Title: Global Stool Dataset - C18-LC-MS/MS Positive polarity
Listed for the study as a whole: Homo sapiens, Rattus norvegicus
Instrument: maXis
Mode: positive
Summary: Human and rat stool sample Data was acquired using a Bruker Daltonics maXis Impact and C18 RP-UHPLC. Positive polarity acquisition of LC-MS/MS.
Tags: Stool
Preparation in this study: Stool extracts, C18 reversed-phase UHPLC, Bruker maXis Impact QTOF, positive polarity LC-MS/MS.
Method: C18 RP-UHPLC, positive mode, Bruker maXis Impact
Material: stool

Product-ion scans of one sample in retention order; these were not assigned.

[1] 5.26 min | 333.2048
(213.117, 156),
(217.148, 174),
(227.134, 283),
(228.141, 197),
(241.150, 190),
(242.157, 142),
(243.166, 706),
(245.146, 774),
(246.148, 116),
(255.166, 103),
(257.183, 999),
(258.185, 143),
(260.170, 270),
(286.151, 98),
(287.159, 203),
(301.176, 312),
(302.183, 464),
(333.205, 146)

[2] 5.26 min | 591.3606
(343.190, 999),
(344.194, 232),
(345.197, 31),
(466.266, 74),
(467.273, 69),
(591.360, 121)

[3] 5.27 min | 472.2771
(124.084, 37),
(168.077, 66),
(180.115, 999),
(181.118, 105),
(303.192, 182),
(304.195, 36),
(347.184, 183),
(348.187, 33)

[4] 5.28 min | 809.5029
(133.095, 239),
(177.124, 159),
(180.113, 114),
(199.108, 83),
(303.191, 114),
(305.178, 112),
(333.204, 188),
(347.183, 96),
(375.228, 80),
(393.236, 109),
(430.362, 88),
(437.270, 78),
(525.325, 107),
(569.353, 96),
(806.488, 148),
(806.994, 144),
(807.495, 122),
(809.499, 999)

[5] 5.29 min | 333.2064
(213.118, 195),
(217.150, 140),
(227.135, 264),
(228.142, 186),
(240.150, 94),
(241.151, 163),
(242.158, 134),
(243.167, 617),
(245.147, 784),
(246.150, 102),
(255.168, 105),
(257.184, 999),
(258.187, 201),
(260.171, 325),
(287.159, 177),
(301.177, 295),
(302.185, 430),
(333.205, 124)

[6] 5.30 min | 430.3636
(114.044, 322),
(120.087, 435),
(121.072, 409),
(124.085, 451),
(135.128, 327),
(136.083, 353),
(137.057, 853),
(163.098, 327),
(171.133, 324),
(180.115, 999),
(207.133, 350),
(231.039, 364),
(242.102, 327),
(305.171, 482),
(323.114, 444),
(351.110, 670),
(414.195, 477),
(430.366, 346)

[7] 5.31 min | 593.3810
(285.181, 35),
(343.193, 937),
(344.201, 999),
(345.204, 335),
(346.206, 40),
(466.269, 35),
(468.286, 288),
(469.292, 256),
(470.297, 85),
(591.364, 66),
(593.382, 401)

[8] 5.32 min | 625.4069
(180.115, 60),
(299.161, 41),
(301.177, 150),
(329.174, 99),
(343.191, 171),
(344.199, 470),
(345.202, 102),
(373.204, 68),
(466.268, 204),
(467.273, 108),
(468.285, 999),
(469.289, 359),
(470.293, 72),
(499.305, 62),
(591.362, 72),
(593.378, 625),
(594.382, 287),
(595.384, 50)

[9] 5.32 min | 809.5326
(113.066, 86),
(124.087, 111),
(131.082, 185),
(133.097, 999),
(137.072, 111),
(149.088, 86),
(155.080, 109),
(175.113, 151),
(177.126, 447),
(180.116, 235),
(283.194, 86),
(301.172, 92),
(303.193, 130),
(304.197, 146),
(327.228, 132),
(331.198, 87),
(593.367, 84),
(791.342, 93)

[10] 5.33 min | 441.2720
(107.057, 166),
(121.073, 455),
(130.094, 326),
(147.094, 177),
(149.070, 194),
(163.053, 167),
(164.117, 334),
(180.114, 347),
(187.160, 211),
(248.184, 478),
(272.147, 377),
(277.176, 178),
(289.177, 216),
(293.207, 425),
(324.219, 188),
(378.234, 324),
(396.249, 202),
(441.273, 999)

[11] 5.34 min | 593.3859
(271.166, 46),
(285.182, 54),
(325.181, 31),
(343.195, 965),
(344.203, 999),
(345.205, 584),
(346.207, 70),
(466.271, 35),
(467.276, 31),
(468.287, 422),
(469.294, 403),
(470.301, 242),
(471.305, 53),
(591.365, 69),
(593.383, 501)

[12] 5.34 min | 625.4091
(180.116, 55),
(289.177, 43),
(301.178, 164),
(302.181, 32),
(329.176, 72),
(343.192, 183),
(344.200, 475),
(345.203, 108),
(373.205, 72),
(466.270, 75),
(467.276, 58),
(468.287, 999),
(469.289, 369),
(470.294, 80),
(499.307, 43),
(593.380, 723),
(594.382, 326),
(595.387, 81)

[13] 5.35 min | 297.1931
(110.069, 225),
(124.085, 268),
(125.092, 124),
(126.101, 130),
(136.086, 226),
(164.082, 289),
(165.085, 124),
(166.098, 235),
(180.115, 189),
(211.139, 373),
(212.146, 275),
(225.156, 334),
(269.148, 181),
(270.156, 158),
(271.164, 126),
(283.165, 146),
(285.181, 999),
(286.185, 224)

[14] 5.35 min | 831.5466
(113.068, 170),
(124.089, 113),
(133.073, 99),
(133.095, 999),
(155.081, 200),
(173.093, 135),
(175.109, 109),
(177.125, 266),
(180.116, 138),
(195.139, 110),
(199.111, 135),
(221.155, 104),
(299.136, 103),
(303.192, 104),
(415.289, 133),
(484.251, 145),
(829.015, 120),
(829.500, 119)

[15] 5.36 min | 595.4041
(126.101, 90),
(166.099, 161),
(180.116, 84),
(285.181, 52),
(303.193, 72),
(343.192, 378),
(344.201, 805),
(345.210, 812),
(346.212, 400),
(347.213, 52),
(468.285, 121),
(469.292, 136),
(470.307, 999),
(471.018, 47),
(471.307, 832),
(472.308, 136),
(593.380, 278),
(595.400, 772)

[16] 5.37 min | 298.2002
(124.085, 281),
(126.101, 335),
(152.082, 209),
(166.099, 836),
(178.100, 341),
(180.115, 394),
(198.130, 162),
(211.138, 417),
(212.146, 370),
(213.153, 374),
(225.156, 354),
(227.170, 150),
(270.156, 235),
(271.165, 282),
(272.171, 276),
(273.179, 167),
(285.182, 999),
(286.186, 216)

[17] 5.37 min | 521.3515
(159.127, 33),
(180.114, 69),
(213.160, 46),
(271.164, 468),
(272.172, 999),
(273.175, 201),
(274.180, 47),
(396.259, 359),
(397.264, 158),
(398.268, 43),
(521.352, 259)

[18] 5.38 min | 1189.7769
(470.301, 62),
(593.380, 108),
(594.380, 48),
(595.395, 999),
(596.398, 404),
(597.400, 91)

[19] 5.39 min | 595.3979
(126.100, 91),
(166.097, 180),
(180.113, 101),
(285.178, 37),
(303.190, 68),
(327.191, 35),
(343.187, 84),
(344.195, 257),
(345.206, 811),
(346.207, 406),
(347.209, 52),
(469.285, 36),
(470.301, 999),
(471.012, 47),
(471.302, 843),
(472.302, 144),
(593.372, 51),
(595.393, 777)

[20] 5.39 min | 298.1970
(124.084, 300),
(126.100, 386),
(148.085, 168),
(152.080, 339),
(166.097, 934),
(178.098, 290),
(180.113, 354),
(198.126, 205),
(199.133, 203),
(211.135, 421),
(212.143, 430),
(213.151, 325),
(225.153, 460),
(226.159, 204),
(271.159, 319),
(272.168, 352),
(285.178, 999),
(286.181, 173)

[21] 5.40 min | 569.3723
(102.074, 329),
(120.088, 373),
(133.097, 909),
(150.067, 306),
(155.078, 444),
(177.122, 578),
(180.112, 999),
(181.115, 495),
(224.126, 322),
(227.189, 444),
(229.165, 345),
(242.130, 331),
(263.120, 382),
(289.172, 366),
(355.219, 352),
(399.227, 309),
(444.205, 394),
(552.230, 394)

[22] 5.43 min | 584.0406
(133.093, 786),
(137.065, 334),
(155.076, 386),
(168.113, 404),
(177.122, 460),
(180.111, 999),
(187.112, 390),
(199.103, 295),
(221.141, 442),
(232.109, 280),
(283.183, 295),
(292.181, 350),
(295.191, 723),
(456.307, 846),
(457.308, 372),
(581.344, 324),
(581.395, 492),
(582.398, 478)

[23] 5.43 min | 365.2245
(107.057, 112),
(121.097, 69),
(126.099, 124),
(134.103, 141),
(138.097, 83),
(139.044, 70),
(162.100, 282),
(163.102, 125),
(178.099, 95),
(180.110, 999),
(181.112, 100),
(204.109, 96),
(220.108, 108),
(222.119, 139),
(233.139, 100),
(238.118, 351),
(240.135, 401),
(305.201, 91)

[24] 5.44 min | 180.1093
(91.056, 59),
(106.070, 231),
(107.078, 125),
(118.073, 42),
(120.086, 999),
(121.093, 462),
(122.096, 98),
(134.098, 55),
(162.098, 94),
(180.110, 291)

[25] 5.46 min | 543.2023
(108.084, 323),
(120.085, 289),
(123.050, 701),
(124.079, 456),
(141.061, 287),
(163.078, 289),
(180.107, 999),
(217.134, 305),
(227.188, 296),
(243.090, 461),
(244.147, 296),
(265.100, 355),
(302.167, 289),
(343.183, 332),
(363.117, 287),
(407.138, 314),
(419.192, 305),
(543.207, 371)

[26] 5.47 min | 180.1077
(104.053, 65),
(105.059, 30),
(106.069, 236),
(107.076, 88),
(120.085, 999),
(121.092, 473),
(122.095, 60),
(134.101, 31),
(138.096, 43),
(162.095, 88),
(180.107, 271)

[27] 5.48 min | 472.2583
(124.081, 39),
(137.064, 30),
(138.096, 34),
(159.125, 31),
(166.091, 78),
(168.070, 62),
(168.106, 84),
(180.107, 999),
(181.110, 138),
(187.116, 30),
(303.179, 154),
(345.160, 35),
(346.142, 96),
(347.171, 155),
(348.176, 66),
(428.206, 32),
(469.302, 34)

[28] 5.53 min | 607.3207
(124.076, 80),
(136.078, 31),
(164.073, 32),
(166.088, 57),
(180.104, 999),
(181.107, 111),
(301.157, 119),
(303.174, 524),
(304.177, 114),
(313.125, 33),
(315.139, 161),
(316.143, 67),
(358.181, 57),
(464.222, 37),
(466.241, 35),
(482.235, 87),
(483.235, 47),
(607.319, 39)

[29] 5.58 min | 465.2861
(121.102, 492),
(123.043, 435),
(124.079, 430),
(131.091, 578),
(135.115, 447),
(145.101, 447),
(149.065, 418),
(159.116, 640),
(161.098, 461),
(161.132, 710),
(171.118, 423),
(177.126, 433),
(180.102, 999),
(219.138, 416),
(252.123, 423),
(271.208, 734),
(332.186, 413),
(389.235, 433)

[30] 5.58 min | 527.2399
(124.079, 57),
(133.085, 96),
(166.083, 54),
(168.102, 59),
(178.087, 57),
(180.101, 312),
(260.126, 64),
(284.136, 48),
(288.125, 128),
(289.129, 56),
(302.138, 73),
(328.123, 60),
(342.132, 50),
(384.144, 108),
(402.156, 999),
(403.162, 221),
(404.155, 50),
(406.184, 50)

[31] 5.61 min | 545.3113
(180.101, 56),
(271.143, 343),
(272.148, 64),
(296.151, 42),
(297.159, 380),
(298.166, 233),
(299.167, 49),
(405.203, 34),
(406.212, 162),
(407.212, 54),
(418.211, 44),
(419.220, 138),
(420.226, 304),
(421.236, 999),
(422.237, 332),
(423.242, 56),
(543.301, 42),
(545.312, 263)

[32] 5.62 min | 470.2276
(180.101, 111),
(327.132, 37),
(345.143, 999),
(346.146, 226),
(347.151, 42)

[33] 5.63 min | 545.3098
(180.099, 78),
(271.142, 286),
(272.148, 95),
(296.151, 42),
(297.159, 430),
(298.164, 255),
(299.167, 47),
(405.203, 55),
(406.209, 171),
(407.215, 38),
(418.208, 51),
(419.217, 129),
(420.224, 267),
(421.233, 999),
(422.238, 361),
(423.240, 34),
(543.292, 40),
(545.308, 244)

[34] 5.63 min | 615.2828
(166.086, 217),
(168.101, 999),
(180.100, 235),
(189.068, 395),
(240.102, 141),
(272.126, 541),
(273.131, 212),
(275.173, 262),
(293.184, 532),
(298.104, 279),
(300.123, 157),
(317.148, 147),
(323.103, 317),
(397.208, 243),
(425.204, 304),
(426.210, 156),
(613.299, 142),
(615.281, 541)

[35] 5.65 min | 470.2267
(180.100, 271),
(345.143, 999),
(346.145, 233),
(347.152, 69)

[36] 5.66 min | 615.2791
(150.091, 282),
(168.100, 956),
(180.101, 999),
(189.069, 308),
(272.126, 780),
(275.173, 415),
(293.185, 541),
(298.109, 457),
(300.118, 221),
(303.169, 377),
(313.105, 233),
(323.110, 327),
(396.158, 205),
(397.212, 313),
(398.211, 252),
(425.204, 449),
(613.348, 218),
(615.278, 443)

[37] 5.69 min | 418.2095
(124.075, 72),
(126.090, 68),
(130.064, 68),
(137.057, 61),
(160.073, 96),
(168.100, 70),
(180.100, 254),
(201.092, 66),
(205.045, 60),
(235.122, 68),
(248.126, 71),
(257.130, 67),
(294.133, 999),
(295.142, 369),
(296.138, 128),
(416.273, 71),
(416.347, 100),
(418.208, 113)

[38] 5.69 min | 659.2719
(150.091, 310),
(166.084, 237),
(168.100, 865),
(180.101, 272),
(189.067, 272),
(272.125, 637),
(275.172, 203),
(293.182, 498),
(298.104, 999),
(299.108, 174),
(300.120, 240),
(323.104, 244),
(397.210, 177),
(425.204, 251),
(488.177, 287),
(490.194, 136),
(615.277, 354),
(616.286, 180)

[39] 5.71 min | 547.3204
(126.090, 34),
(180.099, 53),
(225.135, 54),
(255.146, 40),
(271.139, 88),
(272.148, 316),
(273.151, 65),
(283.141, 41),
(297.156, 380),
(298.164, 999),
(299.168, 239),
(420.222, 66),
(421.230, 57),
(422.239, 691),
(423.243, 279),
(424.247, 58),
(545.305, 52),
(547.322, 487)

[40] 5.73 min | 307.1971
(108.079, 38),
(122.095, 782),
(123.098, 65),
(126.090, 45),
(136.110, 48),
(164.104, 154),
(180.098, 62),
(182.115, 999),
(183.117, 107),
(247.176, 146)

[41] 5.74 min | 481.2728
(99.042, 456),
(139.073, 390),
(159.113, 412),
(171.113, 368),
(173.093, 423),
(225.123, 352),
(243.134, 396),
(311.196, 330),
(325.174, 330),
(367.221, 516),
(385.229, 391),
(403.242, 499),
(409.230, 576),
(421.252, 386),
(427.241, 798),
(435.266, 416),
(463.261, 999),
(464.265, 391)

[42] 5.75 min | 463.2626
(119.084, 513),
(133.099, 968),
(147.113, 495),
(159.113, 504),
(171.114, 614),
(173.130, 649),
(175.108, 558),
(197.129, 530),
(209.125, 565),
(215.101, 541),
(241.154, 495),
(296.160, 723),
(367.221, 569),
(385.229, 513),
(403.237, 657),
(409.229, 776),
(427.243, 638),
(445.252, 999)

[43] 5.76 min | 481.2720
(99.042, 594),
(133.098, 459),
(139.072, 526),
(145.098, 446),
(157.097, 430),
(159.114, 457),
(171.114, 583),
(173.093, 465),
(173.128, 417),
(213.123, 479),
(227.138, 518),
(325.173, 430),
(367.218, 619),
(403.239, 443),
(409.229, 584),
(427.240, 746),
(435.266, 454),
(463.261, 999)

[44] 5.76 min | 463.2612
(113.058, 698),
(119.083, 551),
(135.076, 671),
(145.097, 559),
(159.073, 551),
(159.114, 999),
(171.112, 716),
(180.097, 678),
(183.113, 714),
(185.128, 988),
(187.107, 600),
(199.142, 571),
(233.147, 883),
(367.214, 558),
(403.240, 928),
(427.235, 742),
(444.302, 854),
(445.249, 722)

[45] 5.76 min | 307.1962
(105.067, 32),
(108.079, 53),
(109.086, 49),
(110.094, 31),
(120.079, 56),
(121.086, 40),
(122.094, 794),
(123.098, 79),
(126.089, 73),
(136.109, 60),
(164.103, 172),
(165.088, 41),
(180.098, 454),
(181.101, 132),
(182.114, 999),
(183.117, 123),
(247.174, 195),
(248.180, 44)

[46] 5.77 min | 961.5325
(367.185, 42),
(385.223, 33),
(391.218, 30),
(403.240, 40),
(409.229, 70),
(421.252, 38),
(427.239, 111),
(428.244, 33),
(445.251, 390),
(446.255, 103),
(463.260, 999),
(464.262, 249),
(465.267, 73),
(481.271, 609),
(482.272, 164),
(483.279, 35),
(503.251, 44)

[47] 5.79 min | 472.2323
(107.047, 103),
(126.088, 106),
(138.053, 87),
(168.097, 101),
(180.097, 693),
(269.118, 129),
(287.133, 607),
(288.134, 157),
(310.139, 116),
(328.143, 168),
(330.129, 160),
(344.141, 154),
(345.136, 999),
(346.139, 348),
(347.150, 559),
(348.153, 160),
(412.211, 185),
(472.230, 300)

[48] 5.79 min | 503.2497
(135.114, 71),
(161.129, 80),
(166.082, 88),
(168.097, 182),
(173.124, 69),
(180.096, 309),
(181.099, 112),
(231.126, 76),
(289.142, 110),
(301.144, 85),
(377.130, 73),
(378.092, 95),
(378.123, 101),
(407.160, 69),
(469.317, 78),
(485.240, 111),
(501.244, 69),
(503.250, 999)

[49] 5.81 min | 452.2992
(95.057, 116),
(110.068, 460),
(156.072, 502),
(159.110, 99),
(180.097, 144),
(220.163, 109),
(238.169, 104),
(270.105, 92),
(283.192, 120),
(325.144, 107),
(328.142, 92),
(329.137, 108),
(404.277, 176),
(406.296, 380),
(407.292, 147),
(431.330, 86),
(450.284, 142),
(452.299, 999)

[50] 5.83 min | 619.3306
(140.065, 102),
(180.097, 488),
(182.112, 104),
(287.131, 228),
(289.146, 210),
(301.145, 152),
(303.162, 153),
(369.171, 999),
(370.173, 413),
(371.181, 112),
(434.195, 105),
(435.206, 102),
(464.210, 200),
(465.213, 108),
(494.256, 262),
(495.257, 799),
(496.262, 206),
(619.331, 355)

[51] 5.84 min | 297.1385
(103.050, 71),
(105.066, 220),
(107.046, 217),
(119.081, 69),
(121.060, 160),
(132.051, 65),
(133.060, 790),
(134.063, 92),
(145.059, 36),
(147.075, 999),
(148.078, 92),
(149.053, 72),
(159.075, 61)

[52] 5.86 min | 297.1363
(103.050, 52),
(105.065, 311),
(107.045, 306),
(108.049, 49),
(119.080, 83),
(121.060, 153),
(128.056, 52),
(129.066, 31),
(131.045, 54),
(132.051, 113),
(133.060, 719),
(134.063, 104),
(145.059, 57),
(147.074, 999),
(148.077, 154),
(149.053, 99),
(159.074, 45),
(171.071, 64)

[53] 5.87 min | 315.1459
(91.051, 35),
(93.066, 38),
(103.050, 135),
(105.066, 188),
(107.045, 360),
(108.049, 39),
(121.060, 822),
(122.062, 119),
(132.053, 36),
(133.060, 999),
(134.063, 93),
(147.074, 309),
(148.079, 77),
(149.053, 401),
(150.056, 45),
(159.074, 76),
(171.071, 50),
(256.061, 54)

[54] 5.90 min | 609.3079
(124.072, 62),
(164.064, 31),
(180.095, 999),
(181.098, 121),
(182.075, 35),
(303.159, 460),
(304.163, 94),
(317.137, 39),
(484.223, 86),
(484.256, 58),
(485.233, 38)

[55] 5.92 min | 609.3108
(124.072, 57),
(164.064, 35),
(180.097, 999),
(181.100, 113),
(182.076, 40),
(303.162, 484),
(304.165, 106),
(482.212, 55),
(484.230, 36)

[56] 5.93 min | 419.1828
(120.076, 323),
(121.058, 209),
(126.087, 257),
(149.124, 205),
(152.068, 184),
(162.084, 254),
(168.094, 226),
(180.098, 999),
(181.100, 256),
(223.136, 202),
(227.134, 276),
(233.092, 187),
(257.076, 218),
(294.125, 816),
(295.134, 596),
(296.138, 191),
(403.158, 185),
(419.183, 787)

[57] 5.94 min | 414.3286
(107.049, 242),
(120.078, 360),
(121.100, 245),
(145.100, 249),
(149.057, 272),
(157.099, 339),
(161.131, 245),
(166.082, 293),
(168.097, 272),
(169.099, 303),
(177.049, 354),
(180.095, 600),
(215.137, 264),
(256.101, 260),
(288.116, 561),
(294.131, 276),
(370.197, 502),
(414.330, 999)

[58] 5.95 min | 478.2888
(144.079, 135),
(166.082, 235),
(172.070, 183),
(180.100, 284),
(184.072, 191),
(185.128, 138),
(190.082, 174),
(231.132, 141),
(269.146, 145),
(295.137, 413),
(345.213, 243),
(355.161, 212),
(380.323, 999),
(381.324, 312),
(398.334, 520),
(399.333, 138),
(458.355, 210),
(478.289, 367)

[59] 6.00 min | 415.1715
(95.088, 268),
(107.047, 606),
(121.064, 821),
(147.077, 577),
(161.131, 404),
(168.101, 297),
(172.083, 281),
(180.099, 430),
(193.116, 384),
(204.099, 315),
(222.112, 595),
(223.115, 388),
(244.032, 999),
(245.038, 587),
(250.107, 692),
(289.118, 319),
(294.137, 733),
(415.174, 603)

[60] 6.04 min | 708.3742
(180.101, 540),
(301.155, 177),
(303.167, 155),
(386.184, 195),
(457.255, 255),
(458.207, 737),
(458.264, 193),
(459.211, 492),
(460.217, 269),
(511.272, 247),
(512.272, 200),
(524.281, 155),
(584.296, 195),
(585.303, 255),
(586.297, 156),
(706.357, 506),
(706.396, 298),
(708.375, 999)
